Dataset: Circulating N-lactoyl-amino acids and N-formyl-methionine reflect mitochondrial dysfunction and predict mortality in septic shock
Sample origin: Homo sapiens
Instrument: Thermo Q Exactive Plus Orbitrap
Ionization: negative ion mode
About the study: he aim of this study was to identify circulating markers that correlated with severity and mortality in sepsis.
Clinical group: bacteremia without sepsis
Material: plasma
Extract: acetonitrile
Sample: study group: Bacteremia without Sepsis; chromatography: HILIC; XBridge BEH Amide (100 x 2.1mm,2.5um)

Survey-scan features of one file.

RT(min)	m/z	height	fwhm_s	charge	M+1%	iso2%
3.29	385.151	9.6e4	9	-	-	-
3.29	93.035	9.2e4	14	-	-	-
3.29	324.762	9.0e4	12	-	-	-
3.29	512.269	8.8e4	7	-	-	-
3.29	285.124	8.6e4	9	-	-	-
3.29	173.968	8.3e4	6	-	-	-
3.29	384.719	8.0e4	8	-	-	-
3.29	386.065	7.1e4	12	-	-	-
3.29	342.078	7.0e4	13	-	-	-
3.29	208.061	7.0e4	9	-	-	-
3.29	288.770	6.8e4	9	-	-	-
3.29	132.954	6.5e4	8	-	-	-
3.29	575.181	6.5e4	6	-	-	-
3.29	195.103	6.5e4	10	-	-	-
3.29	373.102	6.2e4	14	-	-	-
3.29	257.176	6.2e4	10	-	-	-
3.29	443.257	6.2e4	15	-	-	-
3.29	87.020	6.0e4	20	-	-	-
3.29	241.031	5.6e4	10	-	-	-
3.29	196.048	5.6e4	11	-	-	-
3.29	359.156	5.4e4	14	-	-	-
3.29	203.056	5.2e4	15	-	-	-
3.29	92.925	4.9e4	20	-	-	-
3.29	242.080	4.1e4	13	-	-	-
3.31	197.046	4.6e5	12	1	11	-
3.31	220.971	3.6e5	18	-	-	-
3.31	174.964	3.5e5	9	-	-	-
3.31	441.195	2.1e5	18	-	-	-
3.31	225.008	1.9e5	16	-	-	-
3.31	422.186	1.8e5	9	-	-	-
3.31	258.992	1.6e5	14	-	-	-
3.31	172.098	1.5e5	12	-	-	-
3.31	275.036	1.4e5	14	-	-	-
3.31	175.001	1.3e5	8	-	-	-
3.31	357.159	1.3e5	23	-	-	-
3.31	134.037	1.2e5	8	-	-	-
3.31	93.002	1.1e5	13	-	-	-
3.31	184.005	8.8e4	5	-	-	-
3.31	311.078	8.8e4	8	-	-	-
3.31	291.084	6.6e4	8	-	-	-
